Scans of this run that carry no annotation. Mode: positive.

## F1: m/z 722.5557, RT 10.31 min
data <- data.frame(mz = c(80.9478, 184.8859, 216.9212, 226.9525, 252.8812, 655.4965, 685.4374, 686.4517, 722.5559),
  intensity = c(35, 40, 40, 34, 35, 69, 39, 44, 999))

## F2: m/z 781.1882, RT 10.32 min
data <- data.frame(mz = c(107.9632, 184.0719, 200.9498, 218.9180, 226.9490, 253.1001, 342.7773, 371.1600, 722.5524, 777.5257, 778.5920, 779.5089, 781.1860),
  intensity = c(54, 111, 48, 41, 90, 38, 37, 43, 40, 43, 41, 42, 999))

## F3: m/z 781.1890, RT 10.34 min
data <- data.frame(mz = c(158.9630, 184.0706, 200.9492, 216.9184, 226.9527, 355.0647, 781.1906),
  intensity = c(39, 74, 67, 66, 55, 30, 999))

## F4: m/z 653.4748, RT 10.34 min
data <- data.frame(mz = c(184.0744, 184.8862, 293.1685, 651.3337, 651.5153, 653.4762),
  intensity = c(92, 72, 55, 74, 375, 999))

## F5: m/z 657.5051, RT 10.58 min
data <- data.frame(mz = c(80.9467, 137.0539, 158.9625, 184.8904, 216.9215, 218.9209, 226.9487, 252.8760, 267.1150, 301.2086, 319.2335, 375.2488, 655.4904, 657.5063),
  intensity = c(44, 18, 51, 23, 34, 27, 37, 19, 18, 22, 32, 18, 109, 999))

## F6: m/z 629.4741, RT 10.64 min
data <- data.frame(mz = c(132.9834, 158.9614, 181.0833, 184.8837, 216.9207, 226.9480, 242.8471, 317.2074, 373.2293, 627.5437, 629.4767),
  intensity = c(41, 60, 58, 52, 51, 53, 50, 102, 59, 39, 999))

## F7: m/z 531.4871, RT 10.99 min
data <- data.frame(mz = c(90.9759, 156.9875, 158.9618, 197.0774, 200.9532, 226.9482, 237.1088, 531.4838),
  intensity = c(128, 24, 206, 23, 39, 112, 25, 999))

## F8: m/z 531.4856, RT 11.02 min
data <- data.frame(mz = c(90.9744, 107.9639, 123.0387, 158.9618, 184.8876, 200.9511, 226.9481, 529.4083, 529.4532, 531.4854),
  intensity = c(70, 19, 15, 147, 17, 45, 60, 25, 35, 999))

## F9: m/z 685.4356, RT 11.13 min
data <- data.frame(mz = c(90.9745, 123.0409, 158.9619, 195.0970, 216.9200, 221.1107, 226.9505, 237.1081, 245.0795, 311.0581, 683.3116, 683.4393, 685.4354),
  intensity = c(152, 51, 191, 51, 232, 48, 244, 110, 46, 54, 48, 125, 999))

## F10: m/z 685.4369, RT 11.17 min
data <- data.frame(mz = c(90.9757, 158.9633, 216.9200, 218.9207, 226.9494, 237.1068, 243.9401, 284.8165, 295.1132, 343.2239, 352.8976, 683.4351, 683.5218, 685.4374),
  intensity = c(129, 246, 225, 145, 474, 73, 80, 62, 53, 52, 56, 60, 53, 999))

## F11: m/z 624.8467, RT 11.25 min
data <- data.frame(mz = c(158.9633, 200.9497, 226.9529, 393.9694, 413.9745, 455.9856, 475.9924, 477.9881, 540.0093, 558.0112, 622.0283, 623.0331),
  intensity = c(27, 27, 54, 33, 25, 22, 33, 39, 126, 41, 999, 142))

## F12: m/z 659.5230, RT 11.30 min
data <- data.frame(mz = c(123.0394, 137.0561, 158.9607, 200.9479, 216.9209, 218.9206, 226.9500, 237.1101, 252.8735, 268.9648, 297.1042, 298.8681, 320.8612, 377.2634, 571.4541, 656.5759, 657.4926, 657.5619, 659.5227),
  intensity = c(48, 26, 51, 45, 112, 31, 231, 28, 32, 28, 26, 27, 31, 33, 30, 35, 30, 52, 999))

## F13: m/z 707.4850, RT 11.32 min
data <- data.frame(mz = c(90.9754, 158.9617, 200.9511, 216.9239, 223.0914, 226.9500, 243.9410, 336.9276, 639.4020, 639.4955, 640.4994, 641.5010, 642.4953, 705.4830),
  intensity = c(75, 42, 135, 61, 22, 96, 29, 46, 20, 999, 416, 123, 27, 24))

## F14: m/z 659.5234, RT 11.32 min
data <- data.frame(mz = c(158.9619, 195.0953, 200.9520, 216.9220, 218.9188, 226.9512, 377.2702, 588.4626, 657.5317, 659.5222),
  intensity = c(68, 35, 43, 116, 35, 209, 33, 29, 39, 999))

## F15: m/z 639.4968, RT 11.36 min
data <- data.frame(mz = c(90.9742, 158.9646, 200.9523, 216.9235, 226.9500, 283.2589, 284.2632, 295.1483, 311.2935, 312.2984, 637.3489, 637.3867, 639.4969),
  intensity = c(90, 128, 117, 55, 143, 340, 116, 57, 215, 74, 52, 75, 999))

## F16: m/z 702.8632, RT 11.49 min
data <- data.frame(mz = c(90.9759, 158.9624, 200.9501, 206.8948, 216.9200, 226.9496, 227.9540, 294.9351, 362.9196, 430.9184, 639.4987, 640.5049, 700.6271),
  intensity = c(84, 257, 64, 31, 47, 999, 74, 43, 112, 47, 124, 54, 32))

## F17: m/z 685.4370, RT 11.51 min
data <- data.frame(mz = c(158.9633, 216.9234, 226.9508, 685.4362),
  intensity = c(5, 15, 17, 999))

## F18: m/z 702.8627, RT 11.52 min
data <- data.frame(mz = c(90.9753, 123.0402, 158.9629, 175.0303, 200.9511, 216.9211, 226.9494, 227.9584, 228.9577, 243.9469, 362.9273, 430.9179, 639.5087, 699.6222),
  intensity = c(41, 36, 282, 31, 56, 66, 999, 63, 36, 33, 133, 43, 34, 32))

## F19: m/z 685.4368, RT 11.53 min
data <- data.frame(mz = c(216.9212, 226.9499, 685.4371),
  intensity = c(7, 9, 999))

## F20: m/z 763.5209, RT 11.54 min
data <- data.frame(mz = c(90.9743, 101.0689, 102.0735, 158.9627, 200.9495, 216.9216, 218.9175, 226.9496, 235.0923, 352.8964, 354.8892, 362.9226, 420.8844),
  intensity = c(97, 944, 67, 125, 148, 307, 162, 999, 52, 136, 107, 141, 74))

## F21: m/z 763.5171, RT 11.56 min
data <- data.frame(mz = c(90.9755, 101.0693, 102.0722, 158.9626, 200.9507, 216.9207, 218.9180, 226.9492, 284.9101, 336.9199, 352.8948, 362.9241, 420.8792, 422.8836, 430.9110, 761.5869),
  intensity = c(33, 999, 66, 68, 50, 120, 54, 363, 33, 29, 61, 59, 34, 29, 41, 28))

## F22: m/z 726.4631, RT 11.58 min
data <- data.frame(mz = c(685.4363, 686.4404, 687.4431),
  intensity = c(999, 465, 109))

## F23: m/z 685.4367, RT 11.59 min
data <- data.frame(mz = c(685.4365),
  intensity = c(999))

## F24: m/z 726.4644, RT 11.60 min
data <- data.frame(mz = c(685.4365, 686.4399, 687.4424),
  intensity = c(999, 501, 112))

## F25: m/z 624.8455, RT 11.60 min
data <- data.frame(mz = c(90.9754, 158.9618, 216.9200, 226.9499, 393.9756, 475.9894, 477.9912, 540.0061, 558.0170, 621.4212, 622.0304, 623.0308),
  intensity = c(24, 42, 48, 97, 27, 29, 39, 110, 50, 23, 999, 146))

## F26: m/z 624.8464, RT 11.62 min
data <- data.frame(mz = c(158.9646, 200.9505, 216.9216, 226.9506, 477.9931, 540.0048, 541.0174, 558.0096, 622.0284, 623.0333),
  intensity = c(62, 37, 48, 96, 64, 101, 23, 38, 999, 223))

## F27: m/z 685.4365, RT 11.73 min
data <- data.frame(mz = c(90.9766, 615.4959, 616.4976, 617.5016, 618.5024, 685.4366),
  intensity = c(26, 877, 400, 78, 18, 999))

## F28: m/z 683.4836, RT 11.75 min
data <- data.frame(mz = c(90.9754, 615.4949, 616.4984, 617.4997),
  intensity = c(27, 999, 452, 94))

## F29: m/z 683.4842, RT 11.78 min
data <- data.frame(mz = c(90.9750, 615.4967, 616.4976, 617.5029),
  intensity = c(45, 999, 450, 82))

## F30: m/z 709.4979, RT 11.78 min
data <- data.frame(mz = c(90.9740, 641.5117, 642.5151, 643.5199, 644.5190),
  intensity = c(24, 999, 484, 103, 21))

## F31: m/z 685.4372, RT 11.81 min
data <- data.frame(mz = c(90.9750, 226.9505, 615.4962, 616.5014, 617.5018, 683.5966, 685.4346),
  intensity = c(25, 25, 954, 382, 95, 27, 999))

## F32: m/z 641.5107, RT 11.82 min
data <- data.frame(mz = c(123.0425, 158.9624, 181.0827, 197.0752, 200.9538, 283.2604, 284.2663, 311.2940, 312.2981, 638.6008, 639.3270, 639.4041, 639.6049, 641.5110),
  intensity = c(46, 73, 101, 54, 70, 287, 107, 248, 72, 122, 69, 91, 64, 999))

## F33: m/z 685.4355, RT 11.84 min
data <- data.frame(mz = c(90.9765, 123.0407, 226.9464, 325.2081, 615.4962, 616.5014, 617.5006, 618.5027, 683.4251, 685.4362),
  intensity = c(28, 24, 27, 15, 542, 205, 52, 12, 22, 999))

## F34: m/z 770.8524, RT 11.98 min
data <- data.frame(mz = c(137.0528, 158.9621, 200.9520, 226.9502, 294.9351, 362.9229, 430.9103, 641.5187, 767.6730),
  intensity = c(28, 224, 28, 999, 47, 321, 132, 45, 32))

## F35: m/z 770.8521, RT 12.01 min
data <- data.frame(mz = c(90.9757, 103.0126, 158.9618, 200.9532, 226.9497, 227.9537, 294.9313, 298.9689, 362.9272, 430.9099, 707.5963, 767.7275),
  intensity = c(47, 21, 207, 43, 999, 29, 60, 37, 300, 144, 22, 20))

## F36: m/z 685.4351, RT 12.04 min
data <- data.frame(mz = c(123.0411, 158.9615, 216.9213, 226.9503, 343.2257, 683.3339, 683.4357, 683.5795, 685.4373),
  intensity = c(15, 51, 60, 93, 15, 15, 28, 15, 999))

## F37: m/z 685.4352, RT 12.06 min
data <- data.frame(mz = c(90.9752, 107.9665, 158.9637, 195.0978, 216.9206, 226.9478, 243.9370, 343.2188, 421.2335, 683.3814, 683.4438, 683.6122, 685.4371),
  intensity = c(36, 18, 50, 19, 16, 122, 16, 29, 16, 14, 15, 20, 999))

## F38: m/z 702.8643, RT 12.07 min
data <- data.frame(mz = c(90.9769, 158.9625, 200.9503, 226.9494, 227.9535, 294.9367, 362.9232, 430.9123),
  intensity = c(50, 262, 23, 999, 44, 75, 157, 63))

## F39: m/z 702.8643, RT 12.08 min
data <- data.frame(mz = c(90.9745, 123.0418, 158.9622, 200.9521, 226.9499, 227.9523, 294.9367, 362.9245, 430.9170),
  intensity = c(70, 23, 225, 37, 999, 65, 59, 183, 65))

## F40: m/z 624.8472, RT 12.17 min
data <- data.frame(mz = c(90.9749, 158.9624, 200.9517, 216.9209, 226.9500, 393.9675, 413.9751, 415.9753, 475.9957, 540.0056, 558.0125, 621.4169, 622.0309, 623.0311),
  intensity = c(29, 72, 49, 70, 100, 29, 23, 20, 23, 141, 51, 23, 999, 222))

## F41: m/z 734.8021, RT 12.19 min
data <- data.frame(mz = c(90.9773, 103.0126, 158.9634, 216.9206, 226.9504, 243.9388, 362.9269, 430.9215),
  intensity = c(60, 104, 370, 48, 999, 69, 140, 78))

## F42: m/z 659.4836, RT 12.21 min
data <- data.frame(mz = c(90.9763, 123.0389, 158.9626, 181.0792, 209.0792, 216.9227, 218.9187, 226.9535, 591.4970, 592.4946, 593.5044, 656.6064, 657.5058, 657.5493),
  intensity = c(172, 37, 78, 52, 37, 43, 44, 84, 999, 454, 99, 83, 32, 36))

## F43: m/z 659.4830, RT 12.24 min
data <- data.frame(mz = c(90.9746, 181.0834, 237.1071, 591.4962, 592.4977, 593.5065, 656.6091, 657.3979, 657.4492, 657.5065, 657.5938),
  intensity = c(80, 38, 38, 999, 333, 77, 102, 39, 25, 32, 61))

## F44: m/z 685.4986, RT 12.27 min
data <- data.frame(mz = c(90.9742, 617.5122, 618.5161, 619.5169, 620.5231),
  intensity = c(24, 999, 480, 98, 20))

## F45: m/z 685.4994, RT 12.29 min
data <- data.frame(mz = c(90.9750, 327.2241, 617.5110, 618.5126, 619.5176),
  intensity = c(36, 20, 999, 439, 96))

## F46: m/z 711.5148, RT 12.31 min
data <- data.frame(mz = c(90.9763, 237.1106, 643.5276, 644.5291, 645.5327, 646.5355, 708.4869, 709.1654),
  intensity = c(55, 30, 999, 383, 100, 21, 27, 24))

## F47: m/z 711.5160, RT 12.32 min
data <- data.frame(mz = c(123.0399, 193.0821, 209.0790, 253.1003, 255.1235, 295.1501, 327.2269, 381.1882, 643.5273, 644.5289, 645.5354, 646.5374, 709.1682, 709.3719, 709.4965),
  intensity = c(51, 23, 22, 28, 23, 29, 20, 22, 999, 495, 114, 25, 22, 23, 27))

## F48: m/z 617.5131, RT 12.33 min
data <- data.frame(mz = c(237.1028, 365.1877, 393.9789, 413.9832, 475.9891, 477.9818, 540.0090, 558.0155, 615.4302, 617.5112),
  intensity = c(49, 59, 56, 62, 92, 166, 267, 54, 103, 999))

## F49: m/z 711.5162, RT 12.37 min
data <- data.frame(mz = c(90.9754, 327.2245, 643.5280, 644.5326, 645.5331),
  intensity = c(26, 22, 999, 447, 115))

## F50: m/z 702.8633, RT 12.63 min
data <- data.frame(mz = c(90.9752, 158.9630, 226.9500, 227.9552, 294.9382, 362.9246, 430.9154),
  intensity = c(57, 190, 999, 29, 53, 105, 38))

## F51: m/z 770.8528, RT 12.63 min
data <- data.frame(mz = c(90.9756, 103.0122, 158.9628, 181.0874, 226.9504, 227.9533, 294.9355, 362.9245, 363.9302, 430.9106),
  intensity = c(84, 21, 124, 27, 999, 38, 75, 215, 61, 119))

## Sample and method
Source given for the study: food metagenome
Instrument: maXis
Material: ready-to-use supplementary food
Extract: ethanol
Method: C18 RP-UHPLC maXis positive
Project: Peanut powders and RUSF
Tags: food
Accession: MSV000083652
